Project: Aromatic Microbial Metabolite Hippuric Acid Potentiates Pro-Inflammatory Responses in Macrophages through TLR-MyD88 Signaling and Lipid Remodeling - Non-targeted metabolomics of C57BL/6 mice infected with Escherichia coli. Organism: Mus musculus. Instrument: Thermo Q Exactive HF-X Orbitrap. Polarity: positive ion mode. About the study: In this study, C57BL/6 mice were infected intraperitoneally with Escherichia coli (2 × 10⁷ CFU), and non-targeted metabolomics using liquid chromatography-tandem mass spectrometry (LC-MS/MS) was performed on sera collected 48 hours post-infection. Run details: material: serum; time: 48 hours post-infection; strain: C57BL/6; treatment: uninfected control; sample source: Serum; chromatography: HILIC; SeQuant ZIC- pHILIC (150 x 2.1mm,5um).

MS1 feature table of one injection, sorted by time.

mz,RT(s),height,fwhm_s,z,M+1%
95.218,969,4.1e5,18,-,-
274.946,969,3.9e5,15,-,-
171.100,969,3.7e5,11,-,-
516.847,969,3.6e5,23,-,-
432.864,969,3.6e5,25,-,-
65.013,969,3.3e5,17,-,-
695.852,969,3.3e5,16,-,-
128.957,970,6.3e6,8,-,-
235.922,970,3.9e6,18,-,-
234.925,970,1.2e6,10,-,-
274.920,970,1.0e6,6,-,-
340.895,970,6.0e5,8,-,-
560.811,970,5.2e5,20,-,-
276.941,970,5.1e5,19,-,-
625.803,970,4.9e5,15,-,-
666.775,970,4.3e5,11,-,-
234.928,970,3.4e5,8,-,-
62.983,971,1.2e6,8,-,-
432.838,971,1.1e6,23,-,-
370.864,971,6.3e5,25,-,-
62.984,971,4.9e5,10,-,-
128.967,973,9.9e5,12,-,-
84.911,973,5.2e5,16,-,-
443.843,973,4.1e5,6,-,-
128.957,974,4.9e6,8,-,-
79.990,975,1.4e6,6,-,-
568.785,975,1.0e6,8,-,-
564.840,975,4.8e5,8,-,-
608.778,975,4.8e5,8,-,-
674.750,975,4.4e5,6,-,-
640.835,975,3.6e5,7,-,-
671.836,975,3.0e5,8,-,-
356.856,976,5.7e6,9,-,-
396.849,976,3.9e6,10,1,3
462.821,976,2.2e6,11,-,-
502.813,976,1.5e6,9,-,-
440.839,976,5.9e5,10,-,-
502.839,976,4.7e5,9,-,-
358.854,976,4.3e5,9,-,-
480.857,976,4.3e5,12,-,-
312.892,977,2.2e6,9,-,-
334.874,977,2.0e6,10,-,-
290.910,977,1.8e6,9,-,-
224.913,977,1.1e6,10,-,-
396.875,977,1.0e6,10,-,-
542.858,977,9.0e5,10,-,-
374.893,977,8.5e5,11,-,-
418.857,977,6.7e5,9,-,-
268.903,977,6.3e5,12,-,-
648.822,977,3.9e5,9,-,-
546.803,977,3.3e5,8,-,-
626.840,977,3.1e5,9,-,-
128.958,978,1.9e6,13,-,-
186.918,978,1.1e6,9,-,-
458.875,978,3.7e5,8,-,-
228.910,979,1.1e6,10,-,-
478.795,979,6.6e5,8,-,-
342.848,979,4.1e5,9,-,-
306.859,980,1.9e6,9,-,-
122.946,980,1.7e6,12,-,-
61.040,980,1.1e6,11,-,-
280.873,980,1.1e6,10,-,-
372.830,980,1.1e6,9,-,-
412.823,980,8.5e5,8,-,-
302.855,980,5.1e5,10,-,-
350.848,980,4.7e5,9,-,-
244.884,980,3.3e5,10,-,-
308.857,980,3.1e5,9,-,-
114.092,981,6.3e6,36,-,-
266.866,981,3.2e6,9,-,-
258.891,981,1.6e6,11,-,-
80.954,981,1.3e6,11,-,-
328.866,981,5.7e5,9,-,-
202.892,981,4.6e5,11,-,-
268.864,981,4.4e5,9,-,-
200.894,983,3.7e6,9,-,-
236.910,983,2.7e6,27,-,-
96.928,983,1.4e6,6,-,-
306.885,983,4.3e5,10,-,-
79.990,984,4.6e6,9,1,2
428.797,984,3.9e5,8,-,-
59.061,985,2.2e6,38,-,-
282.840,985,1.3e6,14,-,-
322.833,985,7.2e5,12,-,-
388.804,985,5.6e5,9,-,-
61.040,986,1.1e6,8,-,-
404.778,986,3.3e5,10,-,-
284.838,986,3.0e5,12,-,-
149.024,987,6.0e6,37,-,-
96.928,987,2.2e6,9,-,-
138.920,987,1.3e6,12,-,-
216.868,987,1.2e6,12,-,-
176.876,988,5.9e6,11,1,1
194.085,988,4.6e6,12,-,-
79.990,988,3.9e6,6,-,-
338.807,988,4.3e5,12,-,-
214.928,989,4.8e6,9,-,-
217.108,989,2.6e6,18,-,-
212.099,989,7.7e5,5,-,-
298.814,989,7.0e5,11,-,-
232.041,989,6.6e5,17,1,8
277.095,989,5.1e5,28,1,13
172.134,991,1.8e6,10,-,-
243.981,991,1.1e6,14,1,6
290.839,991,5.9e5,13,-,-
198.923,991,4.7e5,15,-,-
252.883,992,1.7e6,16,-,-
79.990,993,3.0e6,8,-,-
173.081,993,7.1e5,33,-,-
212.090,993,3.2e5,18,-,-
104.071,994,5.0e6,16,-,-
312.821,994,5.5e5,15,-,-
250.892,995,3.1e5,14,-,-
334.803,996,3.3e5,16,-,-
274.865,997,1.1e6,22,-,-
296.847,997,7.3e5,23,-,-
114.092,998,6.5e6,15,-,-
450.830,998,3.8e5,10,-,-
318.829,998,3.7e5,25,-,-
472.812,998,3.2e5,11,-,-
88.076,1001,5.0e6,13,-,-
144.982,1001,2.0e6,19,-,-
280.873,1001,7.3e5,16,-,-
171.113,1002,3.8e6,32,-,-
412.874,1002,6.5e5,16,-,-
135.102,1003,7.1e6,32,-,-
104.071,1003,6.0e6,9,-,-
122.082,1003,5.4e6,14,-,-
217.108,1003,2.6e6,14,-,-
434.856,1003,6.9e5,16,-,-
456.837,1003,4.7e5,13,-,-
478.820,1003,3.1e5,14,-,-
176.967,1005,3.1e5,15,-,-
194.118,1006,7.6e5,40,-,-
156.077,1008,3.2e6,15,1,7
128.954,1008,1.5e6,26,-,-
173.081,1008,8.0e5,5,-,-
264.899,1008,7.8e5,25,-,-
176.967,1008,3.3e5,21,-,-
242.918,1010,1.7e6,34,-,-
440.864,1010,6.8e5,31,-,-
462.845,1010,4.0e5,21,-,-
217.107,1011,2.6e6,18,-,-
91.054,1012,1.4e6,46,-,-
172.134,1013,2.2e6,21,-,-
594.846,1014,5.1e5,48,-,-
616.828,1014,3.7e5,24,-,-
122.081,1016,7.1e6,16,-,-
220.936,1016,3.5e6,59,-,-
418.882,1016,1.2e6,44,-,-
156.077,1017,2.5e6,5,-,-
61.040,1018,1.7e6,33,-,-
149.024,1020,7.1e6,52,-,-
114.092,1020,6.7e6,19,-,-
396.900,1020,2.2e6,69,-,-
172.134,1020,2.1e6,22,-,-
88.076,1021,5.3e6,13,-,-
122.081,1025,6.4e6,9,-,-
195.123,1025,5.9e5,59,-,-
212.089,1025,4.8e5,33,-,-
61.040,1029,1.9e6,11,-,-
572.864,1030,7.9e5,82,-,-
190.108,1032,1.4e6,74,-,-
212.090,1032,5.5e5,40,-,-
123.085,1032,3.1e5,176,-,-
212.099,1033,1.0e6,5,-,-
194.001,1033,3.8e5,5,-,-
88.076,1034,4.9e6,8,-,-
130.967,1035,3.2e5,196,-,-
194.085,1036,7.3e6,48,-,-
217.108,1037,2.6e6,25,-,-
61.040,1037,1.8e6,6,-,-
124.097,1037,1.3e6,64,-,-
212.091,1037,6.2e5,11,-,-
176.968,1038,3.1e5,19,-,-
59.061,1041,2.0e6,23,-,-
194.085,1042,7.4e6,6,-,-
122.082,1042,6.8e6,11,-,-
118.087,1042,6.0e6,86,-,-
172.134,1042,2.1e6,7,-,-
123.041,1042,9.6e5,155,-,-
195.123,1042,5.5e5,20,-,-
130.050,1043,3.6e5,143,-,-
144.983,1045,1.9e6,24,-,-
61.040,1046,1.7e6,20,-,-
147.077,1046,3.1e5,136,-,-
172.134,1047,2.1e6,16,-,-
176.967,1047,3.7e5,24,-,-
144.066,1047,3.7e5,318,-,-
59.061,1050,1.9e6,8,-,-
176.967,1050,3.2e5,41,-,-
217.108,1052,2.4e6,6,-,-
114.092,1054,6.7e6,19,-,-
213.095,1055,5.4e5,137,-,-
374.918,1057,2.9e6,133,-,-
91.054,1057,1.6e6,77,-,-
195.123,1057,5.9e5,31,-,-
59.061,1059,1.7e6,5,-,-
550.882,1061,9.6e5,126,-,-
217.108,1065,2.7e6,12,-,-
